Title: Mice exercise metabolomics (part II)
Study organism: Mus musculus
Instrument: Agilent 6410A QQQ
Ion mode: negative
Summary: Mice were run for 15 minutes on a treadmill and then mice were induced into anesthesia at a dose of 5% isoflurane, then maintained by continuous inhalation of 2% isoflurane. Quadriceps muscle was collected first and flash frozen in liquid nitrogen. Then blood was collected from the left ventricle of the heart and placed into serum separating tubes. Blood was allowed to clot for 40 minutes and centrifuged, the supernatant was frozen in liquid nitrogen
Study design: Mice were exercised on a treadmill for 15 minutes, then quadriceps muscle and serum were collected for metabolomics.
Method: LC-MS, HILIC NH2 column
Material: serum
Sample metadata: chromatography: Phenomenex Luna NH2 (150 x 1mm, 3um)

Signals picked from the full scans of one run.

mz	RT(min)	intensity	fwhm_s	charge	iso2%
293.895	23.81	1.0e3	52	-	-
475.847	23.81	9.4e2	39	-	-
289.912	23.81	9.2e2	20	-	-
214.921	23.82	1.5e3	23	-	-
156.951	23.82	1.1e3	53	-	-
211.936	23.82	6.9e2	42	-	-
174.064	23.82	6.6e2	7	-	-
285.105	23.84	9.9e2	9	-	-
325.024	23.84	8.3e2	30	-	-
230.920	23.84	7.1e2	12	-	-
311.913	23.86	1.7e3	84	-	-
194.911	23.87	1.1e3	23	-	-
59.016	23.87	6.4e2	8	-	-
116.968	23.89	9.7e2	8	-	-
456.839	23.89	8.9e2	6	-	-
257.932	23.91	2.1e3	7	-	-
337.903	23.91	2.1e3	28	-	-
487.285	23.91	8.7e2	39	-	-
195.818	23.92	1.1e3	20	-	-
157.128	23.92	1.0e3	10	-	-
199.809	23.92	9.7e2	50	-	-
219.850	23.92	6.7e2	8	-	-
440.874	23.94	1.6e3	26	-	-
318.888	23.94	8.8e2	22	-	-
290.905	23.97	9.9e2	6	-	-
212.937	23.97	7.9e2	18	-	-
313.912	23.99	1.5e3	56	-	-
855.979	23.99	6.5e2	111	-	-
230.924	24.02	1.0e3	7	-	-
439.879	24.02	9.8e2	156	-	-
143.114	24.02	8.7e2	5	-	-
219.852	24.04	7.1e2	5	-	-
500.840	24.04	6.5e2	56	-	-
338.902	24.07	1.5e3	32	-	-
193.058	24.07	7.5e2	9	-	-
115.080	24.07	7.1e2	50	-	-
503.275	24.07	6.5e2	5	-	-
332.921	24.09	1.8e3	37	-	-
272.889	24.09	1.6e3	122	-	-
162.843	24.09	1.2e3	22	-	-
248.977	24.09	1.1e3	16	-	-
155.954	24.09	1.1e3	8	-	-
519.852	24.09	6.6e2	59	-	-
1033.985	24.09	6.5e2	43	-	-
196.907	24.11	1.4e3	42	-	-
414.877	24.11	1.3e3	134	-	-
297.828	24.11	1.1e3	11	-	-
116.965	24.12	1.0e3	13	-	-
285.097	24.12	9.9e2	9	-	-
440.877	24.14	1.7e3	11	-	-
195.813	24.14	1.2e3	7	-	-
156.948	24.14	1.2e3	14	-	-
176.049	24.16	1.5e3	40	-	-
380.909	24.16	1.1e3	48	-	-
199.808	24.16	9.9e2	19	-	-
290.911	24.16	9.5e2	10	-	-
230.919	24.16	9.5e2	10	-	-
398.863	24.16	8.6e2	7	-	-
343.998	24.16	6.8e2	11	-	-
337.902	24.17	2.1e3	62	-	-
261.060	24.19	8.7e2	15	-	-
194.943	24.19	8.6e2	7	-	-
177.044	24.19	6.4e2	14	-	-
370.873	24.21	1.0e3	63	-	-
294.889	24.21	8.4e2	11	-	-
160.845	24.22	1.3e3	42	-	-
194.909	24.22	9.1e2	13	-	-
143.110	24.22	8.5e2	24	-	-
314.906	24.24	2.2e3	9	-	-
198.956	24.24	1.1e3	13	-	-
297.824	24.24	1.0e3	7	-	-
274.882	24.24	9.3e2	19	-	-
503.280	24.24	8.3e2	18	-	-
134.897	24.24	7.4e2	21	-	-
259.925	24.26	1.6e3	19	-	-
329.930	24.26	1.2e3	16	-	-
152.942	24.26	7.9e2	39	-	-
474.846	24.27	2.1e3	178	1	-
214.918	24.27	1.7e3	25	-	-
331.921	24.27	1.1e3	20	-	-
372.971	24.27	8.7e2	11	-	-
283.271	24.29	1.3e3	21	1	-
195.817	24.29	1.3e3	12	-	-
276.938	24.29	1.0e3	8	-	-
194.939	24.29	7.4e2	9	-	-
249.044	24.31	1.4e3	9	-	-
143.114	24.31	7.7e2	15	-	-
257.824	24.32	8.4e2	10	-	-
257.928	24.34	2.1e3	23	-	-
310.904	24.34	2.1e3	41	-	-
195.813	24.34	1.4e3	6	-	-
398.867	24.34	1.2e3	43	-	-
191.023	24.34	9.8e2	18	-	-
318.894	24.34	8.6e2	6	-	-
357.002	24.34	6.5e2	12	-	-
366.890	24.36	1.5e3	34	-	-
276.934	24.37	1.3e3	41	-	-
208.074	24.37	1.0e3	25	-	-
198.958	24.37	1.0e3	16	-	-
219.850	24.37	7.2e2	29	-	-
260.923	24.39	1.6e3	34	-	-
257.821	24.39	1.0e3	25	-	-
212.932	24.39	7.7e2	19	-	-
578.816	24.39	7.5e2	24	-	-
209.937	24.41	1.8e3	37	-	-
156.949	24.41	1.3e3	25	-	-
116.966	24.41	9.9e2	23	-	-
380.913	24.41	9.8e2	11	-	-
186.976	24.41	8.2e2	14	-	-
372.978	24.41	7.0e2	11	-	-
289.911	24.42	1.1e3	20	-	-
230.918	24.42	9.0e2	13	-	-
503.275	24.42	8.3e2	25	-	-
440.876	24.46	2.0e3	17	-	-
59.018	24.46	6.8e2	51	-	-
344.000	24.49	7.4e2	32	-	-
350.864	24.49	6.5e2	12	-	-
199.810	24.51	7.5e2	11	-	-
191.023	24.51	7.3e2	16	-	-
806.989	24.51	7.1e2	117	-	-
195.814	24.52	1.2e3	8	-	-
398.867	24.52	1.2e3	39	-	-
211.937	24.52	9.6e2	15	-	-
287.914	24.56	2.1e3	37	-	-
155.950	24.56	1.3e3	34	-	-
174.959	24.59	2.2e3	31	-	-
176.049	24.59	1.4e3	15	-	-
285.102	24.59	1.3e3	8	-	-
395.871	24.59	1.0e3	66	-	-
331.924	24.61	1.3e3	19	-	-
372.973	24.61	1.0e3	17	-	-
442.870	24.61	9.2e2	16	-	-
456.838	24.61	7.4e2	26	-	-
313.914	24.62	1.4e3	39	-	-
197.812	24.64	1.6e3	39	-	-
230.920	24.64	9.0e2	14	-	-
208.075	24.67	1.0e3	10	-	-
289.913	24.67	8.9e2	18	-	-
500.840	24.67	7.4e2	8	-	-
257.926	24.69	2.0e3	7	-	-
440.875	24.69	1.8e3	27	-	-
283.267	24.69	1.3e3	37	-	-
186.974	24.69	9.6e2	14	-	-
339.037	24.69	6.5e2	23	-	-
198.956	24.71	1.3e3	7	-	-
440.880	24.72	1.6e3	12	-	-
248.982	24.72	1.3e3	16	-	-
518.857	24.72	9.8e2	12	-	-
299.824	24.72	8.9e2	18	-	-
249.042	24.74	1.4e3	6	-	-
155.950	24.74	1.1e3	6	-	-
318.889	24.74	8.8e2	53	-	-
290.909	24.74	7.3e2	31	-	-
372.977	24.77	9.3e2	17	-	-
257.933	24.79	2.2e3	7	-	-
198.962	24.79	1.2e3	5	-	-
331.924	24.79	9.2e2	23	-	-
294.898	24.79	8.0e2	14	-	-
365.894	24.79	7.1e2	91	-	-
173.083	24.79	6.4e2	17	-	-
314.913	24.81	2.1e3	11	-	-
332.922	24.81	1.7e3	35	-	-
335.910	24.81	1.7e3	5	-	-
395.875	24.81	1.1e3	17	-	-
171.146	24.81	7.1e2	9	-	-
578.823	24.82	7.7e2	35	-	-
195.038	24.82	6.5e2	16	-	-
155.955	24.84	1.3e3	12	-	-
195.818	24.84	1.3e3	5	-	-
518.852	24.84	1.2e3	206	-	-
160.849	24.84	1.0e3	11	-	-
174.962	24.87	2.1e3	19	-	-
248.975	24.87	1.3e3	36	-	-
276.938	24.87	1.1e3	11	-	-
116.968	24.87	9.7e2	12	-	-
500.843	24.87	7.9e2	69	-	-
59.019	24.87	6.9e2	18	-	-
259.926	24.89	1.6e3	15	-	-
198.957	24.89	1.3e3	38	-	-
160.844	24.89	8.8e2	5	-	-
487.283	24.89	8.5e2	132	-	-
476.843	24.89	8.2e2	67	-	-
517.852	24.91	7.0e2	30	-	-
209.940	24.92	1.7e3	24	-	-
261.059	24.92	1.1e3	9	-	-
193.059	24.92	9.2e2	12	-	-
257.929	24.94	2.0e3	6	-	-
287.919	24.94	2.0e3	9	-	-
534.813	24.94	1.2e3	18	1	41
285.103	24.94	1.2e3	17	-	-
157.128	24.94	1.0e3	13	-	-
293.894	24.94	9.0e2	20	-	-
199.811	24.94	8.9e2	12	-	-
162.842	24.94	8.9e2	6	-	-
365.892	24.94	6.6e2	14	-	-
397.866	24.96	1.2e3	8	-	-
209.072	24.96	7.5e2	23	-	-
414.879	24.99	1.1e3	81	-	-
230.924	24.99	1.0e3	20	-	-
211.938	24.99	9.9e2	20	-	-
290.912	24.99	8.6e2	8	-	-
456.834	24.99	6.9e2	23	-	-
289.912	25.01	1.0e3	8	-	-
186.975	25.01	7.9e2	9	-	-
503.281	25.04	7.8e2	27	-	-
194.937	25.04	7.5e2	15	-	-
143.115	25.06	8.2e2	10	-	-
337.908	25.07	2.1e3	13	-	-
310.909	25.07	2.0e3	13	-	-
259.929	25.07	1.6e3	7	-	-
191.026	25.07	1.1e3	28	-	-
162.847	25.07	9.8e2	13	-	-
289.917	25.07	9.3e2	49	-	-
221.849	25.07	8.8e2	9	-	-
283.271	25.09	1.3e3	11	-	-
171.142	25.09	8.3e2	42	-	-
195.818	25.11	1.3e3	13	-	-
257.827	25.11	1.1e3	14	-	-
370.872	25.11	1.1e3	41	-	-
352.860	25.11	1.1e3	140	-	-
534.812	25.11	9.7e2	70	-	-
116.969	25.11	9.2e2	5	-	-
219.851	25.11	7.5e2	13	-	-
260.926	25.14	1.2e3	28	-	-
380.913	25.14	1.0e3	14	-	-
578.818	25.14	8.3e2	56	-	-
290.910	25.14	8.3e2	14	-	-
344.001	25.14	7.2e2	42	-	-
337.903	25.16	2.1e3	28	-	-
248.979	25.16	1.2e3	21	-	-
208.074	25.16	9.8e2	40	-	-
230.919	25.16	9.3e2	33	-	-
441.876	25.16	7.1e2	39	-	-
440.874	25.17	1.4e3	11	-	-
299.827	25.17	9.3e2	29	-	-
398.865	25.17	9.0e2	12	-	-
335.904	25.19	1.9e3	6	-	-
297.825	25.19	1.2e3	13	-	-
261.063	25.19	1.2e3	31	-	-
285.053	25.19	6.8e2	12	-	-
186.977	25.21	6.5e2	7	-	-
194.909	25.22	1.1e3	24	-	-
219.847	25.22	9.0e2	11	-	-
299.821	25.22	7.8e2	9	-	-
256.239	25.22	7.7e2	16	-	-
174.062	25.22	7.3e2	18	-	-
318.893	25.22	7.1e2	26	-	-
276.933	25.26	1.2e3	24	-	-
261.059	25.26	1.1e3	14	-	-
115.081	25.26	7.8e2	19	-	-
476.844	25.26	6.7e2	52	-	-
311.918	25.27	1.3e3	8	-	-
475.848	25.27	7.1e2	14	-	-
365.892	25.29	7.4e2	23	-	-
379.915	25.29	6.4e2	26	-	-
157.130	25.31	1.4e3	9	-	-
272.890	25.31	1.4e3	21	-	-
162.844	25.31	1.1e3	22	-	-
186.982	25.31	1.1e3	17	-	-
194.942	25.31	8.5e2	7	-	-
290.906	25.32	7.5e2	10	-	-
442.873	25.34	9.8e2	58	-	-
191.022	25.34	8.3e2	17	-	-
160.847	25.36	1.2e3	24	-	-
193.061	25.36	9.6e2	17	-	-
255.825	25.36	9.2e2	12	-	-
372.975	25.36	8.4e2	24	-	-
331.925	25.36	8.3e2	17	-	-
176.050	25.39	1.8e3	43	-	-
338.900	25.39	1.6e3	76	-	-
196.907	25.39	1.5e3	46	-	-
395.871	25.39	1.1e3	53	-	-
177.046	25.39	9.1e2	10	-	-
209.938	25.41	1.8e3	21	-	-
197.813	25.41	1.7e3	47	-	-
329.926	25.41	1.0e3	60	-	-
350.865	25.41	8.3e2	18	-	-
276.938	25.42	1.6e3	30	-	-
297.829	25.42	1.3e3	17	-	-
380.909	25.42	1.1e3	40	-	-
274.886	25.42	1.1e3	53	-	-
283.269	25.44	1.4e3	17	-	-
318.890	25.44	8.2e2	45	-	-
186.978	25.46	9.1e2	10	-	-
256.241	25.46	7.2e2	13	-	-
214.919	25.47	1.7e3	23	-	-
195.818	25.47	1.2e3	21	-	-
116.971	25.49	1.1e3	9	-	-
116.966	25.51	1.1e3	59	-	-
199.809	25.51	9.9e2	53	-	-
456.836	25.52	8.8e2	45	-	-
255.828	25.52	7.8e2	11	-	-
186.975	25.56	8.4e2	14	-	-
212.939	25.56	7.7e2	10	-	-
441.875	25.56	6.5e2	44	-	-
334.153	25.56	6.5e2	16	-	-
283.267	25.57	1.1e3	12	-	-
289.912	25.57	9.4e2	10	-	-
219.849	25.57	7.8e2	17	-	-
152.943	25.57	7.0e2	19	-	-
255.825	25.61	1.2e3	17	-	-
261.060	25.61	1.1e3	32	-	-
176.047	25.62	1.8e3	12	-	-
197.810	25.62	1.6e3	12	-	-
157.126	25.62	1.2e3	35	-	-
191.026	25.62	9.6e2	24	-	-
372.974	25.62	7.2e2	20	-	-
268.903	25.62	6.4e2	11	-	-
155.951	25.64	1.6e3	46	-	-
195.814	25.64	1.3e3	23	-	-
475.843	25.64	7.9e2	38	-	-
174.064	25.64	7.3e2	19	-	-
249.043	25.66	1.7e3	38	-	-
325.022	25.66	1.0e3	38	-	-
193.060	25.66	6.6e2	6	-	-
209.938	25.67	1.8e3	20	-	-
412.829	25.69	8.5e2	8	-	-
439.879	25.71	9.7e2	71	-	-
440.876	25.72	1.8e3	29	-	-
287.916	25.76	2.0e3	67	-	-
332.919	25.76	1.8e3	36	-	-
160.845	25.76	1.0e3	18	-	-
214.917	25.77	1.8e3	11	-	-
248.977	25.77	1.2e3	30	-	-
212.933	25.77	7.8e2	11	-	-
294.894	25.77	7.3e2	25	-	-
290.907	25.77	6.9e2	9	-	-
209.069	25.77	6.5e2	5	-	-
311.914	25.79	1.7e3	85	-	-
176.049	25.79	1.6e3	8	-	-
115.080	25.79	7.7e2	22	-	-
272.891	25.81	1.3e3	19	-	-
155.954	25.81	1.3e3	7	-	-
299.825	25.81	1.1e3	28	-	-
157.130	25.81	1.0e3	7	-	-
517.853	25.81	7.4e2	20	-	-
398.867	25.82	9.5e2	40	-	-
191.023	25.82	9.2e2	15	-	-
256.241	25.82	7.7e2	20	-	-
313.912	25.84	1.8e3	65	-	-
397.869	25.84	1.4e3	89	-	-
276.933	25.86	1.2e3	8	-	-
255.827	25.86	8.1e2	5	-	-
967.001	25.87	2.0e3	244	-	-
198.958	25.87	1.1e3	17	-	-
59.016	25.87	8.4e2	18	-	-
143.111	25.87	7.0e2	23	-	-
335.906	25.89	2.1e3	51	-	-
257.822	25.89	1.3e3	48	-	-
395.876	25.89	8.4e2	8	-	-
219.849	25.89	7.2e2	10	-	-
208.078	25.91	1.1e3	17	-	-
487.288	25.91	7.9e2	20	-	-
475.848	25.91	7.9e2	17	-	-
268.908	25.91	7.7e2	31	-	-
276.937	25.92	1.3e3	22	-	-
331.923	25.92	1.2e3	31	-	-
174.959	25.94	2.1e3	61	-	-
285.101	25.94	1.2e3	35	-	-
290.911	25.94	9.1e2	23	-	-
259.925	25.96	2.0e3	61	-	-
248.975	25.96	1.6e3	16	-	-
214.917	25.97	1.8e3	11	-	-
157.127	25.97	8.3e2	4	-	-
253.019	25.97	6.6e2	19	-	-
162.842	25.99	1.2e3	13	-	-
209.068	25.99	6.9e2	4	-	-
195.037	25.99	6.7e2	14	-	-
283.268	26.01	1.3e3	26	-	-
198.957	26.01	9.6e2	4	-	-
398.864	26.01	6.9e2	4	-	-
174.064	26.01	6.5e2	9	-	-
366.890	26.02	1.6e3	38	-	-
195.814	26.02	1.2e3	6	-	-
194.938	26.02	9.4e2	11	-	-
211.934	26.02	8.3e2	22	-	-
177.043	26.02	8.0e2	11	-	-
299.826	26.04	1.0e3	13	-	-
257.822	26.06	9.5e2	9	-	-
193.057	26.06	8.0e2	11	-	-
283.271	26.07	1.4e3	5	-	-
160.845	26.07	1.2e3	15	-	-
208.075	26.07	9.8e2	11	-	-
442.876	26.07	8.1e2	6	-	-
176.049	26.11	1.5e3	10	-	-
440.875	26.11	1.2e3	4	-	-
260.923	26.12	1.4e3	27	-	-
289.913	26.12	9.5e2	22	-	-
116.980	26.19	8.2e2	4	-	-
1040.040	26.26	1.2e3	8	-	-
335.906	26.27	1.9e3	23	-	-
474.845	26.27	1.6e3	19	-	-
176.048	26.27	1.5e3	8	-	-
338.900	26.27	1.5e3	15	-	-
162.841	26.27	1.2e3	8	-	-
958.974	26.27	1.1e3	22	-	-
276.938	26.27	1.1e3	6	-	-
160.848	26.29	1.4e3	9	-	-
274.884	26.29	1.0e3	11	-	-
518.854	26.29	1.0e3	12	1	-
